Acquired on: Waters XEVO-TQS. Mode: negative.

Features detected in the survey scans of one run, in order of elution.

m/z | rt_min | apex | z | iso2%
254.926 | 7.09 | 5.7e6 | - | -
254.734 | 7.09 | 5.2e6 | - | -
254.862 | 7.09 | 5.1e6 | - | -
254.670 | 7.09 | 4.9e6 | - | -
214.914 | 7.09 | 4.4e6 | - | -
254.542 | 7.09 | 4.1e6 | - | -
268.562 | 7.09 | 3.9e6 | - | -
254.478 | 7.09 | 2.8e6 | - | -
264.977 | 7.09 | 2.2e6 | - | -
95.320 | 7.09 | 1.9e6 | - | -
292.889 | 7.09 | 1.6e6 | - | -
190.842 | 7.09 | 1.2e6 | - | -
255.182 | 7.13 | 7.1e6 | - | -
254.990 | 7.13 | 6.8e6 | - | -
255.118 | 7.13 | 6.3e6 | - | -
254.606 | 7.13 | 5.0e6 | - | -
254.798 | 7.13 | 4.8e6 | - | -
255.054 | 7.13 | 4.8e6 | - | -
254.414 | 7.13 | 2.3e6 | - | -
98.650 | 7.18 | 1.2e7 | - | -
118.945 | 7.18 | 5.5e6 | - | -
98.458 | 7.18 | 4.9e6 | - | -
216.963 | 7.18 | 4.9e6 | - | -
99.354 | 7.18 | 4.6e6 | - | -
119.073 | 7.18 | 4.3e6 | - | -
272.531 | 7.18 | 3.8e6 | - | -
72.399 | 7.18 | 3.5e6 | - | -
217.091 | 7.18 | 3.4e6 | - | -
98.394 | 7.18 | 3.4e6 | - | -
118.433 | 7.18 | 3.1e6 | - | -
118.881 | 7.18 | 3.1e6 | - | -
216.514 | 7.18 | 2.8e6 | - | -
119.201 | 7.18 | 2.7e6 | - | -
73.616 | 7.18 | 2.7e6 | - | -
119.265 | 7.18 | 2.4e6 | - | -
390.513 | 7.18 | 2.0e6 | - | -
216.386 | 7.18 | 1.9e6 | - | -
278.869 | 7.18 | 1.2e6 | - | -
279.189 | 7.18 | 1.0e6 | - | -
278.613 | 7.18 | 9.8e5 | - | -
255.630 | 7.18 | 7.0e5 | - | -
272.723 | 7.22 | 4.0e6 | - | -
216.450 | 7.22 | 2.4e6 | - | -
257.551 | 7.22 | 2.3e6 | - | -
191.162 | 7.22 | 1.5e6 | - | -
190.906 | 7.22 | 1.3e6 | - | -
283.606 | 7.22 | 1.1e6 | - | -
301.019 | 7.22 | 9.2e5 | - | -
118.817 | 7.27 | 2.7e6 | - | -
74.192 | 7.27 | 1.9e6 | - | -
449.917 | 7.27 | 1.3e6 | - | -
198.845 | 7.27 | 1.3e6 | - | -
139.241 | 7.27 | 8.7e5 | - | -
98.586 | 7.31 | 1.2e7 | - | -
117.665 | 7.31 | 1.2e7 | - | -
256.462 | 7.31 | 1.2e7 | - | -
99.162 | 7.31 | 1.2e7 | - | -
118.305 | 7.31 | 1.1e7 | - | -
98.522 | 7.31 | 9.8e6 | - | -
117.601 | 7.31 | 9.2e6 | - | -
257.359 | 7.31 | 8.6e6 | - | -
99.290 | 7.31 | 8.2e6 | - | -
256.398 | 7.31 | 6.0e6 | - | -
272.915 | 7.31 | 6.0e6 | - | -
272.851 | 7.31 | 5.9e6 | - | -
119.009 | 7.31 | 5.6e6 | - | -
272.659 | 7.31 | 5.4e6 | - | -
118.369 | 7.31 | 5.3e6 | - | -
273.043 | 7.31 | 4.9e6 | - | -
272.467 | 7.31 | 4.7e6 | - | -
272.979 | 7.31 | 4.7e6 | - | -
118.625 | 7.31 | 4.0e6 | - | -
257.423 | 7.31 | 3.9e6 | - | -
272.787 | 7.31 | 3.8e6 | - | -
273.171 | 7.31 | 3.7e6 | - | -
216.835 | 7.31 | 3.7e6 | - | -
257.871 | 7.31 | 3.5e6 | - | -
257.487 | 7.31 | 3.2e6 | - | -
272.403 | 7.31 | 3.2e6 | - | -
273.107 | 7.31 | 3.1e6 | - | -
273.235 | 7.31 | 3.1e6 | - | -
73.808 | 7.31 | 3.0e6 | - | -
257.615 | 7.31 | 2.9e6 | - | -
73.744 | 7.31 | 2.8e6 | - | -
118.753 | 7.31 | 2.8e6 | - | -
272.595 | 7.31 | 2.8e6 | - | -
119.329 | 7.31 | 2.8e6 | - | -
256.334 | 7.31 | 2.6e6 | - | -
278.741 | 7.31 | 2.5e6 | - | -
258.063 | 7.31 | 2.5e6 | - | -
118.561 | 7.31 | 2.4e6 | - | -
391.153 | 7.31 | 2.4e6 | - | -
273.299 | 7.31 | 2.3e6 | - | -
390.641 | 7.31 | 2.2e6 | - | -
390.705 | 7.31 | 2.2e6 | - | -
278.997 | 7.31 | 1.7e6 | - | -
257.999 | 7.31 | 1.5e6 | - | -
279.061 | 7.31 | 1.4e6 | - | -
125.988 | 7.31 | 1.3e6 | - | -
123.555 | 7.31 | 1.2e6 | - | -
